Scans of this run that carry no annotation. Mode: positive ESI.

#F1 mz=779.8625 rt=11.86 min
99.079 (3), 115.075 (3), 117.091 (5), 133.087 (2), 157.122 (3), 175.134 (3), 433.277 (2), 439.279 (3), 446.280 (2), 505.334 (2), 511.330 (2), 519.334 (3), 563.374 (3), 651.430 (2), 723.485 (2), 730.827 (5), 731.167 (5), 731.497 (5), 731.828 (2), 760.513 (3), 767.518 (2), 779.864 (100)

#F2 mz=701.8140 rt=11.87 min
117.091 (4), 175.133 (4), 226.952 (4), 375.234 (3), 389.251 (4), 402.262 (4), 431.281 (4), 433.279 (4), 438.288 (5), 447.293 (5), 460.306 (4), 489.322 (6), 505.335 (3), 549.360 (3), 563.381 (3), 621.412 (4), 665.445 (3), 679.458 (3), 682.132 (6), 682.465 (7), 682.805 (3), 701.815 (100)

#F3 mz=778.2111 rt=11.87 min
87.045 (61), 99.079 (38), 115.075 (62), 117.092 (92), 133.086 (49), 175.133 (80), 233.176 (40), 409.272 (36), 431.276 (39), 439.278 (40), 447.293 (51), 453.296 (37), 475.310 (41), 482.316 (37), 548.354 (35), 621.419 (35), 667.792 (38), 730.829 (86), 731.158 (58), 774.857 (100), 775.195 (71), 775.532 (67)

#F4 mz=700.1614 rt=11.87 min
117.092 (37), 175.134 (30), 186.125 (26), 226.950 (48), 389.250 (27), 433.280 (31), 438.286 (23), 447.297 (32), 460.305 (41), 489.322 (25), 505.339 (25), 547.362 (26), 563.380 (33), 607.397 (28), 621.415 (32), 665.447 (37), 679.452 (24), 682.469 (26), 696.806 (70), 697.146 (100), 697.477 (75), 697.809 (26)

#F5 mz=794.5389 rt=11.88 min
87.045 (2), 99.080 (3), 115.075 (3), 117.091 (5), 133.087 (3), 175.132 (3), 389.252 (2), 425.266 (3), 433.276 (3), 438.287 (3), 461.292 (2), 467.306 (2), 483.304 (3), 505.335 (3), 512.325 (3), 563.370 (2), 570.368 (2), 599.886 (2), 716.490 (2), 737.498 (3), 745.839 (4), 794.538 (100)

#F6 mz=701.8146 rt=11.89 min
117.090 (4), 157.122 (3), 226.952 (5), 389.252 (4), 402.261 (3), 431.278 (4), 433.278 (5), 438.290 (4), 447.295 (4), 460.303 (3), 460.807 (3), 467.314 (3), 489.326 (3), 491.319 (3), 505.334 (3), 549.361 (2), 621.419 (3), 665.446 (4), 679.459 (5), 682.136 (2), 682.473 (4), 701.814 (100)

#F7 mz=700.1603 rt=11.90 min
117.091 (75), 158.965 (44), 175.133 (63), 226.951 (55), 380.246 (61), 389.253 (57), 409.271 (70), 431.281 (53), 433.277 (57), 438.289 (41), 447.293 (72), 460.300 (45), 467.313 (52), 489.321 (52), 491.318 (59), 607.407 (45), 665.442 (51), 679.462 (47), 682.461 (52), 696.808 (100), 697.140 (96), 697.477 (46)

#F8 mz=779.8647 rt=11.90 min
99.080 (3), 117.091 (4), 133.088 (2), 151.087 (2), 157.122 (3), 175.134 (3), 374.227 (2), 389.251 (3), 432.270 (2), 461.292 (3), 467.308 (3), 489.321 (3), 496.330 (2), 505.338 (3), 519.332 (3), 549.360 (2), 679.460 (3), 730.833 (3), 731.170 (3), 731.492 (2), 737.499 (3), 779.864 (100)

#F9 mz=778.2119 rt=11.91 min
99.081 (58), 117.091 (100), 157.121 (43), 175.134 (47), 233.176 (34), 409.267 (44), 431.280 (39), 438.292 (35), 439.280 (35), 447.292 (62), 467.313 (34), 489.320 (48), 490.315 (42), 519.335 (47), 563.375 (42), 621.414 (34), 730.825 (45), 731.165 (39), 737.500 (36), 774.854 (61), 775.191 (57), 775.524 (49)

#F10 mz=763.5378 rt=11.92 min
99.082 (43), 117.090 (44), 157.121 (35), 175.132 (42), 186.125 (27), 226.953 (34), 409.267 (37), 438.289 (37), 447.295 (41), 467.309 (53), 496.335 (36), 505.338 (28), 525.352 (29), 563.377 (25), 716.152 (74), 716.489 (63), 716.827 (52), 737.502 (28), 760.182 (72), 760.515 (100), 760.852 (66), 761.187 (38)

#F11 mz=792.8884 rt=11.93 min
117.092 (100), 157.122 (69), 173.098 (43), 175.132 (49), 226.952 (41), 233.176 (53), 367.221 (63), 409.269 (39), 438.290 (38), 447.294 (66), 454.287 (52), 467.309 (41), 483.309 (43), 483.807 (44), 505.338 (56), 512.318 (42), 541.349 (39), 570.368 (57), 657.429 (40), 716.155 (77), 737.503 (65), 745.501 (41)

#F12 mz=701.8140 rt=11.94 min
117.091 (4), 175.135 (2), 226.953 (3), 373.239 (3), 389.251 (3), 402.260 (3), 409.268 (3), 431.281 (4), 438.289 (4), 447.293 (4), 460.300 (2), 467.312 (3), 489.323 (3), 491.320 (3), 496.333 (2), 547.366 (3), 549.363 (2), 563.375 (3), 621.414 (3), 665.445 (3), 679.460 (2), 701.815 (100)

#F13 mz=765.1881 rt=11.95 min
99.081 (3), 117.091 (4), 157.122 (3), 175.133 (4), 186.125 (3), 226.951 (3), 389.254 (4), 409.267 (3), 410.259 (4), 438.290 (5), 439.280 (3), 467.312 (4), 468.301 (3), 496.330 (4), 505.335 (3), 525.349 (3), 679.458 (4), 716.153 (4), 716.486 (5), 716.829 (4), 737.500 (3), 765.190 (100)

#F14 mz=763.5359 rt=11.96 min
117.091 (100), 157.125 (52), 175.133 (77), 226.952 (39), 313.201 (40), 389.252 (56), 438.290 (56), 439.279 (42), 447.293 (42), 467.311 (50), 497.323 (52), 505.332 (54), 511.340 (41), 525.350 (40), 679.458 (45), 716.154 (58), 716.488 (66), 716.825 (44), 737.501 (47), 760.186 (50), 760.517 (96), 760.853 (63)

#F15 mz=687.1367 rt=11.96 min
117.093 (4), 175.134 (4), 186.124 (3), 380.247 (5), 380.752 (3), 389.252 (5), 409.268 (9), 438.291 (6), 447.294 (6), 467.312 (5), 496.329 (5), 505.333 (5), 554.371 (4), 563.376 (5), 621.419 (7), 667.455 (14), 667.794 (14), 668.122 (6), 668.462 (3), 679.460 (7), 685.455 (6), 687.138 (100)

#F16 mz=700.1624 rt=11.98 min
117.091 (76), 175.133 (85), 226.953 (71), 373.239 (59), 380.249 (67), 389.253 (79), 402.259 (66), 409.269 (100), 431.282 (89), 433.277 (67), 438.288 (68), 447.294 (85), 460.301 (70), 489.324 (76), 491.320 (81), 505.335 (74), 518.345 (85), 563.372 (70), 607.402 (67), 621.417 (69), 665.446 (66), 679.462 (91)

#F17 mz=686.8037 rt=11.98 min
117.091 (6), 157.104 (3), 175.133 (4), 186.124 (4), 380.247 (6), 389.251 (6), 409.270 (6), 409.771 (4), 438.289 (6), 438.790 (4), 447.293 (7), 467.309 (8), 496.329 (4), 505.335 (5), 525.356 (3), 563.379 (4), 621.417 (5), 667.458 (8), 667.794 (6), 668.124 (4), 679.460 (5), 686.804 (100)

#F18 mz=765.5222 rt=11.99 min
99.080 (4), 117.091 (7), 157.124 (5), 380.247 (4), 381.237 (4), 389.251 (5), 409.271 (4), 410.261 (4), 438.288 (7), 439.277 (5), 447.293 (4), 467.304 (4), 468.300 (5), 497.322 (4), 526.349 (4), 533.346 (4), 555.371 (4), 621.421 (3), 679.460 (4), 716.487 (5), 737.504 (7), 765.523 (100)

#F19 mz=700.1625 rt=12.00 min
117.091 (90), 175.134 (70), 373.238 (64), 375.235 (65), 380.246 (66), 389.251 (80), 402.259 (93), 409.266 (79), 431.281 (81), 431.783 (64), 433.278 (100), 438.290 (78), 447.294 (96), 460.302 (78), 467.309 (73), 489.324 (84), 491.318 (86), 549.362 (73), 563.375 (69), 665.447 (75), 679.461 (93), 696.707 (71)

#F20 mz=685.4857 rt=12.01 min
117.091 (49), 175.133 (46), 380.246 (48), 389.252 (66), 409.270 (64), 409.772 (33), 438.289 (65), 438.792 (36), 447.294 (85), 467.310 (73), 496.329 (44), 496.831 (31), 505.335 (73), 525.351 (40), 563.376 (49), 621.418 (67), 679.461 (71), 680.463 (45), 682.129 (58), 682.464 (100), 682.802 (53), 683.138 (37)

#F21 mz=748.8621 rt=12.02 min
117.089 (33), 175.133 (37), 380.247 (27), 409.273 (28), 417.265 (27), 446.288 (32), 447.292 (45), 467.314 (33), 475.313 (53), 563.376 (31), 579.371 (28), 621.417 (28), 679.465 (32), 695.457 (28), 701.476 (41), 701.815 (67), 702.147 (47), 737.502 (29), 745.504 (87), 745.840 (100), 746.173 (76), 746.500 (29)

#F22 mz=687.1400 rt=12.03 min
117.092 (4), 175.134 (3), 313.196 (3), 371.242 (2), 380.247 (4), 389.251 (5), 409.269 (6), 438.289 (6), 438.790 (2), 447.295 (7), 467.311 (4), 467.814 (3), 496.333 (5), 496.833 (3), 505.336 (5), 525.351 (3), 554.375 (3), 563.376 (5), 621.420 (5), 667.460 (3), 679.461 (6), 687.140 (100)

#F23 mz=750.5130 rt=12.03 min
99.080 (2), 117.092 (5), 157.122 (3), 175.133 (3), 233.178 (2), 389.252 (3), 417.265 (3), 446.289 (3), 447.291 (3), 463.287 (3), 475.306 (2), 504.329 (5), 505.335 (4), 533.348 (3), 563.372 (3), 679.465 (3), 695.459 (3), 701.477 (4), 701.819 (5), 702.152 (4), 737.503 (3), 750.515 (100)

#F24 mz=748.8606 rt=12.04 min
117.091 (53), 175.133 (46), 233.175 (40), 388.241 (31), 409.267 (40), 417.266 (36), 438.286 (36), 447.292 (36), 467.308 (42), 475.311 (52), 504.332 (41), 505.333 (39), 563.376 (36), 679.464 (31), 701.481 (41), 701.816 (59), 702.148 (39), 709.471 (31), 737.507 (36), 745.508 (61), 745.841 (100), 746.171 (44)

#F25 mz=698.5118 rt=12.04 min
117.092 (60), 175.134 (48), 380.248 (52), 389.252 (68), 402.261 (56), 409.269 (66), 431.280 (67), 433.281 (68), 438.291 (56), 447.295 (65), 460.303 (83), 467.308 (50), 489.324 (49), 496.331 (60), 505.334 (71), 563.379 (48), 621.420 (55), 665.445 (71), 679.461 (68), 696.463 (83), 696.715 (87), 696.966 (100)

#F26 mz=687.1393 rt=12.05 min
117.091 (4), 175.135 (3), 186.125 (3), 313.199 (2), 351.227 (2), 380.247 (4), 389.253 (5), 409.268 (5), 438.290 (6), 438.790 (2), 447.294 (6), 467.310 (5), 467.810 (3), 496.332 (4), 496.834 (3), 505.337 (5), 525.352 (3), 563.378 (4), 621.421 (5), 679.460 (5), 685.456 (3), 687.139 (100)

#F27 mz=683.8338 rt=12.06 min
117.091 (64), 157.105 (46), 175.134 (53), 186.125 (34), 331.211 (34), 351.226 (36), 380.248 (70), 389.252 (90), 409.268 (75), 438.290 (96), 438.790 (34), 447.294 (100), 467.311 (81), 467.813 (37), 496.332 (73), 505.335 (92), 525.354 (55), 554.373 (38), 563.380 (73), 621.421 (80), 679.460 (93), 682.132 (34)

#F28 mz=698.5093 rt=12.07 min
117.091 (60), 373.240 (38), 375.237 (38), 402.261 (42), 409.269 (41), 431.282 (46), 433.277 (50), 438.291 (55), 447.294 (48), 460.301 (45), 467.307 (47), 489.321 (56), 496.331 (39), 505.333 (37), 563.378 (41), 607.405 (41), 621.417 (45), 665.446 (44), 679.466 (48), 696.464 (71), 696.714 (100), 696.968 (76)

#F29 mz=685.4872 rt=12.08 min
117.091 (73), 157.105 (35), 175.134 (54), 186.124 (49), 313.199 (43), 380.248 (56), 380.748 (38), 389.252 (87), 409.268 (77), 409.771 (39), 438.290 (86), 438.791 (34), 447.294 (95), 467.309 (76), 467.813 (54), 496.331 (61), 496.833 (43), 505.335 (100), 525.352 (44), 563.378 (74), 621.418 (89), 679.460 (84)

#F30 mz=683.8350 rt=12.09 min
117.091 (61), 157.104 (31), 175.133 (35), 186.125 (41), 233.176 (34), 380.246 (62), 389.251 (78), 409.270 (89), 409.770 (32), 438.290 (83), 438.790 (40), 447.294 (100), 467.311 (83), 467.811 (36), 496.331 (64), 505.336 (88), 525.354 (41), 554.372 (33), 563.377 (80), 621.419 (75), 679.461 (95), 680.464 (37)

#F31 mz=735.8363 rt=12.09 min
157.122 (4), 226.953 (11), 380.250 (4), 395.251 (4), 409.271 (6), 438.288 (3), 453.293 (4), 467.312 (4), 482.307 (3), 505.332 (3), 540.361 (4), 593.388 (3), 679.464 (3), 686.802 (11), 687.142 (10), 687.474 (6), 687.804 (4), 716.168 (4), 716.498 (5), 716.823 (3), 732.501 (3), 735.840 (100)

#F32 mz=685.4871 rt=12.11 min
117.091 (71), 175.133 (40), 186.125 (30), 233.175 (28), 313.199 (30), 351.228 (33), 380.248 (54), 389.252 (68), 409.269 (72), 409.772 (30), 438.290 (82), 438.793 (32), 447.293 (90), 467.308 (76), 467.811 (33), 496.333 (55), 505.335 (84), 525.350 (39), 563.377 (74), 621.419 (78), 679.461 (100), 680.465 (27)

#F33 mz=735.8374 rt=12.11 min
99.081 (4), 115.076 (4), 117.092 (6), 175.133 (4), 186.124 (4), 226.953 (10), 395.255 (3), 409.269 (4), 419.265 (4), 438.290 (4), 453.294 (6), 467.313 (4), 482.317 (4), 496.329 (5), 505.335 (4), 686.808 (11), 687.138 (8), 687.469 (6), 687.812 (4), 716.150 (3), 716.494 (4), 735.837 (100)

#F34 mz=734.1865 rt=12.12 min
117.092 (37), 158.963 (22), 175.133 (31), 226.952 (57), 361.220 (22), 395.251 (24), 419.267 (28), 424.273 (44), 438.286 (30), 482.314 (24), 496.332 (24), 511.337 (27), 540.861 (24), 686.800 (49), 687.139 (50), 687.477 (42), 687.811 (27), 709.469 (25), 730.832 (40), 731.164 (100), 731.499 (60), 731.836 (40)

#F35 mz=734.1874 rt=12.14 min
99.081 (29), 117.092 (58), 158.964 (30), 175.133 (29), 226.952 (100), 233.175 (41), 366.229 (32), 389.255 (30), 395.254 (31), 409.267 (36), 453.296 (35), 482.317 (46), 496.336 (46), 593.388 (30), 679.466 (35), 686.804 (83), 687.139 (84), 687.477 (39), 730.838 (32), 731.162 (58), 731.497 (58), 731.833 (40)

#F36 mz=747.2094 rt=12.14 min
99.081 (54), 117.091 (100), 175.134 (69), 313.200 (50), 389.251 (60), 409.268 (67), 417.266 (67), 438.289 (78), 446.287 (77), 447.294 (75), 467.310 (56), 475.310 (74), 504.332 (64), 505.339 (58), 533.352 (70), 562.372 (60), 563.372 (69), 621.419 (50), 679.458 (70), 687.811 (56), 695.455 (58), 737.503 (71)

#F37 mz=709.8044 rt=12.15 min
108.087 (3), 157.121 (2), 226.959 (4), 233.176 (2), 438.286 (2), 511.337 (3), 652.440 (3), 686.805 (67), 687.139 (100), 687.322 (3), 687.471 (54), 687.804 (35), 688.141 (12), 688.473 (4), 696.718 (3), 706.160 (5), 706.487 (3), 706.821 (7), 707.469 (14), 707.722 (15), 707.972 (11), 708.216 (9)

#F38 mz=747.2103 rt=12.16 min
99.080 (42), 117.092 (100), 157.124 (39), 175.134 (70), 380.252 (48), 389.254 (59), 409.268 (41), 417.268 (66), 438.292 (57), 446.289 (42), 447.290 (49), 463.287 (39), 467.311 (43), 475.306 (58), 496.331 (46), 504.329 (55), 505.339 (68), 533.350 (43), 563.380 (40), 679.461 (50), 687.475 (58), 737.502 (57)

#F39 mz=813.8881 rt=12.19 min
87.044 (3), 99.081 (5), 115.073 (3), 117.092 (4), 133.088 (4), 157.122 (6), 158.965 (4), 175.137 (3), 216.923 (4), 226.953 (4), 424.272 (3), 425.271 (3), 432.272 (3), 505.336 (3), 512.328 (3), 533.354 (3), 679.469 (4), 764.531 (3), 764.855 (5), 765.186 (5), 765.533 (4), 813.889 (100)

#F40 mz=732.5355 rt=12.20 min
117.091 (85), 158.965 (73), 175.134 (88), 226.952 (100), 366.230 (53), 389.251 (67), 395.251 (62), 424.274 (67), 438.288 (84), 447.293 (80), 453.297 (78), 467.311 (57), 482.315 (79), 496.331 (60), 505.333 (54), 563.375 (55), 569.383 (61), 679.459 (55), 686.802 (72), 687.145 (70), 687.469 (57), 709.474 (61)

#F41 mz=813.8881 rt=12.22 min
99.080 (6), 117.091 (10), 157.124 (4), 175.134 (3), 216.923 (3), 226.950 (4), 233.179 (4), 395.248 (4), 409.771 (4), 438.284 (4), 439.270 (3), 446.286 (3), 447.292 (4), 461.801 (3), 467.314 (3), 621.424 (3), 709.472 (3), 764.856 (4), 765.191 (4), 765.529 (4), 795.540 (3), 813.888 (100)

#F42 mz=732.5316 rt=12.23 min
117.092 (80), 175.134 (67), 226.952 (100), 366.235 (48), 389.254 (58), 395.251 (45), 424.276 (40), 438.292 (48), 447.292 (53), 453.293 (63), 467.309 (64), 477.303 (39), 482.314 (80), 505.337 (48), 511.336 (46), 525.352 (42), 621.419 (46), 651.430 (50), 679.461 (48), 687.141 (66), 687.475 (42), 709.480 (41)

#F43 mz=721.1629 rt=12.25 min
90.976 (4), 115.076 (4), 117.091 (7), 158.965 (4), 175.134 (6), 216.923 (8), 218.919 (3), 226.952 (20), 233.174 (4), 431.278 (5), 433.283 (3), 489.321 (4), 547.363 (4), 621.407 (4), 679.466 (4), 688.456 (4), 701.482 (14), 701.817 (16), 702.150 (8), 718.734 (4), 718.983 (3), 721.163 (100)

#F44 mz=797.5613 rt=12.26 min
115.075 (25), 117.091 (43), 157.122 (33), 158.963 (25), 226.952 (100), 259.174 (24), 402.252 (28), 417.271 (32), 453.290 (24), 491.317 (27), 504.325 (26), 519.333 (24), 540.363 (29), 563.376 (25), 750.175 (36), 750.510 (48), 750.856 (38), 794.208 (61), 794.539 (100), 794.872 (83), 795.199 (33), 795.551 (36)

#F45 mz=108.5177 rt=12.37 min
57.938 (12), 72.937 (37), 74.938 (8), 87.005 (36), 88.004 (11), 90.948 (27), 92.947 (15), 96.010 (17), 97.010 (23), 97.953 (20), 99.948 (100), 100.946 (22), 101.947 (17), 102.958 (8), 106.015 (10)

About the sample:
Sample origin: Rattus norvegicus
MS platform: impact
Method: C18 reversed-phase UHPLC, positive mode, Bruker maXis Impact
Material: cecal content
Accession: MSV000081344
